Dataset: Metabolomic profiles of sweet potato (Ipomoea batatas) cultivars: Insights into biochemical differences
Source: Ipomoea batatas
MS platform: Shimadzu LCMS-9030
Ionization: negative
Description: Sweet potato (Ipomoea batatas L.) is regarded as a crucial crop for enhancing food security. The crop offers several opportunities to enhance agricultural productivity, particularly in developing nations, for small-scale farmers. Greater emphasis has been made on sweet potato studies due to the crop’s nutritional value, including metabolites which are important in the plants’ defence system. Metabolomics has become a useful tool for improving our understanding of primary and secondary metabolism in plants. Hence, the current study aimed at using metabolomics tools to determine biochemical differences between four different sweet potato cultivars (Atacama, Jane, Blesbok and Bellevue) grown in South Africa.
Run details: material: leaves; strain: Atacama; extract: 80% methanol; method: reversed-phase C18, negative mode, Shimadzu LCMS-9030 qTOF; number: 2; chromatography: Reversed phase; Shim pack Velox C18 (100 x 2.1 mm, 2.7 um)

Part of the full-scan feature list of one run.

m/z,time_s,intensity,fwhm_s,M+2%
551.270,245,1.2e3,9,-
553.168,245,1.1e3,3,-
578.199,245,1.1e3,6,-
652.216,245,1.1e3,5,-
457.115,245,1.0e3,5,-
429.170,245,3.2e3,6,-
741.246,245,1.4e3,5,-
598.108,245,1.2e3,8,-
883.181,245,1.1e3,7,-
433.245,246,1.9e3,7,-
727.244,246,1.4e3,3,-
941.150,246,1.3e3,4,-
769.199,246,1.1e3,4,-
645.185,246,1.0e3,3,-
513.224,246,2.1e3,5,-
451.063,246,2.1e3,4,-
605.183,246,2.1e3,6,-
661.158,246,1.4e3,6,-
759.155,246,1.3e3,6,-
909.238,246,1.1e3,3,-
633.162,246,1.1e3,7,-
635.236,246,2.5e3,8,-
829.129,246,2.1e3,4,-
923.356,246,2.0e3,3,-
829.251,246,1.5e3,3,-
851.208,246,1.3e3,4,-
610.144,246,1.1e3,6,-
414.149,246,3.5e3,4,-
314.972,246,2.8e3,3,-
555.209,246,2.5e3,4,-
369.122,246,2.2e3,9,-
813.230,246,1.6e3,7,-
691.168,246,1.2e3,7,-
681.170,246,1.2e3,3,-
627.183,246,1.1e3,2,-
510.110,246,1.1e3,5,-
927.259,246,9.9e2,5,-
867.330,247,2.5e3,4,-
435.128,247,1.9e3,5,-
475.125,247,1.4e3,14,-
609.191,247,1.3e3,4,-
562.130,247,1.3e3,9,-
537.171,247,1.2e3,4,-
633.220,247,1.2e3,9,-
791.230,247,1.2e3,3,-
763.153,247,1.1e3,8,-
431.006,247,1.1e3,5,-
949.244,247,1.1e3,5,-
411.203,247,3.0e3,4,-
547.196,247,2.8e3,7,-
927.163,247,2.3e3,6,43
625.143,247,2.0e3,4,-
445.152,247,1.8e3,4,-
541.099,247,1.8e3,6,-
845.383,247,1.5e3,5,-
623.207,247,1.3e3,3,-
501.139,247,1.2e3,4,-
395.143,247,9.8e2,3,-
450.056,247,3.7e3,4,-
509.108,247,3.6e3,5,-
680.171,247,2.8e3,6,-
249.062,247,2.2e3,4,-
853.223,247,1.6e3,4,-
675.194,247,1.5e3,5,-
827.247,247,1.2e3,4,-
353.032,247,1.1e3,5,-
913.403,247,1.1e3,1,-
493.112,247,3.4e3,5,-
845.251,247,2.7e3,3,-
367.141,247,2.6e3,5,-
545.203,247,2.3e3,5,-
915.201,247,2.0e3,4,-
411.132,247,1.8e3,5,-
453.142,247,1.4e3,7,-
767.188,247,1.4e3,5,-
523.120,247,1.4e3,4,-
622.204,247,1.2e3,5,-
565.196,247,1.1e3,10,-
973.338,247,1.0e3,5,-
533.131,247,3.3e3,5,-
479.118,247,2.7e3,6,-
495.191,247,2.3e3,10,-
383.173,247,1.5e3,3,-
499.213,247,1.4e3,2,-
727.251,247,1.3e3,7,-
415.152,247,1.1e3,6,-
575.271,247,1.1e3,4,-
557.132,247,1.1e3,3,-
615.106,247,1.1e3,9,-
513.203,248,2.4e3,5,-
735.158,248,2.0e3,8,-
617.285,248,1.5e3,5,-
511.057,248,1.3e3,5,-
799.249,248,1.3e3,4,-
689.247,248,1.2e3,14,-
407.185,248,1.2e3,7,-
875.213,248,9.8e2,6,-
488.165,248,2.3e3,4,-
314.983,248,1.9e3,1,-
893.183,248,1.5e3,3,-
591.247,248,1.4e3,9,-
637.249,248,1.2e3,7,-
353.067,248,1.1e3,6,-
555.184,248,2.6e3,4,-
870.350,248,2.4e3,4,-
473.097,248,2.2e3,4,-
547.138,248,1.6e3,5,-
420.196,248,1.5e3,10,-
335.117,248,1.3e3,5,-
191.019,248,1.2e3,7,-
481.174,248,1.2e3,9,-
621.312,248,1.2e3,7,-
385.187,248,1.1e3,5,-
521.197,248,1.1e3,4,-
523.185,248,1.0e3,11,-
398.132,248,1.9e3,4,-
507.151,248,1.8e3,5,-
665.295,248,1.8e3,6,-
579.148,248,1.7e3,5,-
915.427,248,1.4e3,4,-
569.192,248,1.4e3,2,-
891.327,248,1.3e3,4,-
659.241,248,1.2e3,7,-
595.138,248,1.2e3,3,-
411.166,249,2.9e3,5,-
493.181,249,1.6e3,6,-
583.205,249,1.5e3,4,-
839.187,249,1.3e3,7,-
593.195,249,1.3e3,10,-
701.129,249,1.3e3,7,-
493.187,249,2.7e3,2,-
391.198,249,2.4e3,4,-
469.221,249,2.4e3,9,-
377.182,249,2.4e3,4,-
539.190,249,1.8e3,4,-
593.076,249,1.6e3,3,-
629.125,249,1.2e3,4,-
263.129,249,1.1e3,3,-
765.272,249,1.1e3,3,-
703.132,249,3.5e3,18,-
682.282,249,2.2e3,6,-
593.280,249,2.1e3,5,-
581.264,249,2.0e3,9,-
823.557,249,1.9e3,4,-
510.057,249,1.2e3,3,-
795.254,249,1.2e3,4,-
473.596,249,1.1e3,3,-
839.301,249,9.8e2,3,-
595.206,249,9.8e2,11,-
623.145,249,2.1e3,7,-
687.195,249,1.8e3,4,-
637.289,249,1.7e3,7,-
615.269,249,1.7e3,6,-
596.298,249,1.1e3,3,-
523.221,249,1.1e3,2,-
610.206,250,1.7e3,7,-
667.318,250,1.3e3,6,-
704.136,250,1.6e3,12,-
595.144,250,1.2e3,3,-
207.066,250,1.2e3,3,-
835.345,250,1.0e3,4,-
501.202,250,1.0e3,6,-
895.143,250,1.0e3,4,-
509.138,250,1.0e3,2,-
595.290,250,2.6e3,3,-
333.109,250,2.1e3,4,-
459.189,250,1.9e3,3,-
291.091,250,1.8e3,5,-
725.342,250,1.7e3,6,-
368.054,250,1.3e3,5,-
471.221,250,1.3e3,8,-
401.089,250,9.8e2,4,-
563.107,250,3.0e3,5,-
829.306,250,2.1e3,7,-
621.147,250,1.7e3,6,-
549.246,250,1.7e3,3,-
525.199,250,1.5e3,8,-
221.067,250,1.2e3,7,-
625.143,250,1.1e3,8,-
267.071,250,1.0e3,4,-
423.167,250,2.0e3,6,-
759.481,250,1.4e3,4,-
641.240,250,1.0e3,2,-
945.598,251,2.4e3,3,29
603.210,251,2.1e3,5,-
409.165,251,1.4e3,6,-
867.242,251,1.2e3,4,-
907.198,251,1.7e3,4,-
470.168,251,1.2e3,5,-
409.119,251,1.0e3,2,-
343.083,251,2.9e3,5,-
595.279,251,2.4e3,7,-
678.502,251,2.1e3,4,-
711.397,251,1.8e3,5,-
570.238,251,1.5e3,5,-
389.255,251,1.4e3,6,-
333.139,251,1.3e3,6,-
576.233,251,1.2e3,5,-
607.299,251,1.0e3,14,-
621.282,251,9.7e2,4,-
583.240,251,3.3e3,5,-
791.491,251,2.3e3,4,-
831.311,251,1.2e3,3,-
789.262,251,1.1e3,6,-
469.168,252,4.0e3,6,-
775.473,252,2.3e3,5,-
407.055,252,2.0e3,11,-
623.239,252,1.1e3,14,-
887.202,252,9.9e2,10,-
919.199,252,2.4e3,4,-
887.452,252,2.0e3,6,-
679.264,252,1.1e3,11,-
469.054,252,3.3e3,9,-
317.916,252,2.1e3,18,-
609.149,252,1.4e3,6,-
584.242,252,1.3e3,4,-
989.242,252,1.1e3,8,-
725.244,252,1.0e3,3,-
515.247,252,1.0e3,2,-
510.171,253,3.5e3,5,-
299.020,253,2.6e3,6,-
782.114,253,2.0e3,5,-
281.107,253,1.6e3,5,-
349.076,253,1.0e3,3,-
751.188,253,1.9e3,5,-
875.335,253,1.9e3,8,-
667.285,253,1.6e3,7,-
408.121,253,1.6e3,5,-
478.016,253,1.5e3,6,-
920.203,253,1.3e3,4,-
481.208,253,1.2e3,7,-
591.143,253,1.2e3,3,-
330.070,253,1.1e3,6,-
941.175,253,1.0e3,3,-
314.043,253,3.5e3,7,-
533.206,253,2.8e3,7,-
483.067,253,2.1e3,9,-
271.025,253,2.0e3,6,-
709.253,253,1.4e3,5,-
319.167,253,1.1e3,5,-
533.917,253,1.1e3,4,-
468.218,253,1.0e3,5,-
789.355,253,1.0e3,8,-
431.006,253,3.0e3,6,-
313.970,253,2.6e3,2,-
571.237,253,2.0e3,7,-
466.179,253,1.5e3,3,-
765.146,253,1.2e3,2,-
969.300,253,1.1e3,5,-
531.920,253,1.1e3,8,-
888.455,253,1.0e3,7,-
299.057,253,1.0e3,7,-
913.284,253,1.6e3,5,-
475.154,253,1.6e3,6,-
647.288,253,1.6e3,2,-
803.093,253,1.3e3,7,-
549.240,253,1.1e3,2,-
410.472,253,9.8e2,4,-
467.214,254,3.5e3,5,-
531.225,254,2.1e3,7,-
275.114,254,1.9e3,4,-
417.066,254,1.4e3,6,-
649.308,254,1.4e3,7,-
601.228,254,1.1e3,9,-
713.247,254,1.1e3,13,-
798.272,254,1.0e3,7,-
711.288,254,9.8e2,3,-
841.039,254,3.6e3,4,27
459.261,254,2.1e3,8,-
603.303,254,1.3e3,8,-
467.076,254,1.2e3,11,-
585.233,254,1.2e3,9,-
430.030,254,1.1e3,8,-
797.269,254,2.1e3,6,-
455.228,254,1.7e3,10,-
911.266,254,1.4e3,5,-
511.256,254,1.3e3,5,-
501.235,255,1.6e3,14,-
752.192,255,1.1e3,5,-
498.994,255,1.0e3,7,-
615.210,255,1.2e3,6,-
843.426,255,1.1e3,7,-
289.108,255,3.4e3,5,-
618.229,255,3.4e3,6,-
395.139,255,2.1e3,6,-
477.181,255,1.2e3,7,-
757.237,255,1.3e3,7,-
609.313,255,1.1e3,8,-
577.263,256,2.6e3,3,-
984.198,256,1.7e3,4,-
557.261,256,1.7e3,5,-
559.185,256,1.4e3,5,-
399.179,256,1.4e3,7,-
457.245,256,1.4e3,7,-
329.000,256,2.5e3,3,-
451.211,256,2.2e3,8,-
701.283,256,1.6e3,8,-
629.194,256,1.3e3,5,-
599.214,256,1.2e3,7,-
641.227,256,1.2e3,9,-
534.243,256,1.8e3,5,-
576.172,256,1.0e3,2,-
983.195,256,3.0e3,4,-
655.136,256,2.5e3,6,-
775.285,256,1.6e3,8,-
569.223,256,1.5e3,11,-
591.209,256,1.3e3,3,-
507.209,256,1.2e3,3,-
547.219,256,3.1e3,5,-
647.279,256,2.2e3,3,-
515.250,256,1.2e3,2,-
597.160,256,1.1e3,5,-
761.270,256,9.9e2,5,-
745.274,257,3.4e3,9,-
496.948,257,2.1e3,46,-
517.266,257,1.6e3,7,-
717.217,257,1.5e3,5,-
531.073,257,1.3e3,5,-
673.253,257,1.2e3,11,-
563.308,257,1.2e3,12,-
545.298,257,1.1e3,7,-
873.321,257,1.4e3,8,-
595.143,257,1.3e3,3,-
671.137,257,1.3e3,5,-
622.252,257,1.1e3,1,-
623.329,257,1.1e3,6,-
643.238,257,1.4e3,5,-
546.207,257,1.2e3,6,-
554.110,257,1.1e3,5,-
605.318,257,1.0e3,21,-
369.169,257,2.5e3,6,-
337.133,257,2.3e3,5,-
590.197,257,2.0e3,4,-
733.255,257,1.5e3,4,-
567.215,257,1.3e3,7,-
594.236,257,1.2e3,6,-
741.253,257,1.1e3,3,-
530.176,258,4.1e3,5,-
701.222,258,1.3e3,4,-
549.329,258,1.0e3,5,-
236.979,258,2.4e3,47,-
441.083,258,1.7e3,5,-
631.207,258,1.5e3,7,-
351.051,258,1.2e3,8,-
695.167,258,1.0e3,2,-
597.222,258,2.4e3,6,-
603.280,258,1.9e3,2,-
857.326,258,1.6e3,7,-
617.264,258,1.4e3,5,-
495.238,258,1.1e3,3,-
587.308,258,1.1e3,8,-
713.300,258,1.0e3,4,-
633.215,258,1.0e3,8,-
453.224,258,2.8e3,7,-
547.313,258,1.8e3,7,-
578.216,258,1.2e3,4,-
765.148,258,1.1e3,5,-
991.326,258,1.1e3,3,-
561.193,258,1.1e3,6,-
439.066,258,3.1e3,10,-
380.175,258,1.2e3,5,-
590.328,258,1.1e3,6,-
843.311,258,1.1e3,4,-
416.161,259,1.9e3,6,-
387.203,259,1.8e3,4,-
952.682,259,1.5e3,5,-
945.249,259,1.3e3,5,-
625.141,259,1.3e3,6,-
545.203,259,3.1e3,5,-
622.209,259,2.2e3,5,-
711.360,259,2.0e3,5,-
529.100,259,1.2e3,4,-
589.324,259,3.0e3,6,-
721.138,259,1.7e3,4,-
697.336,259,1.3e3,2,-
495.198,259,1.2e3,7,-
577.230,259,1.1e3,4,-
511.183,259,4.0e3,5,-
744.262,259,2.2e3,4,-
305.066,259,2.1e3,6,-
293.107,259,2.0e3,6,-
494.218,259,2.0e3,4,-
633.197,259,1.6e3,2,-
385.028,259,1.4e3,4,-
696.325,259,1.3e3,5,-
903.667,259,1.0e3,4,-
408.016,259,1.0e3,26,-
505.230,260,2.2e3,7,-
387.112,260,1.0e3,9,-
371.138,260,2.9e3,5,-
325.072,260,2.4e3,4,-
439.153,260,1.0e3,6,-
425.183,260,1.0e3,6,-
743.259,260,4.1e3,4,-
375.203,260,3.1e3,4,-
709.346,260,3.0e3,5,-
557.202,260,1.8e3,4,-
699.269,260,1.5e3,5,-
533.128,260,1.2e3,6,-
687.233,260,1.2e3,5,-
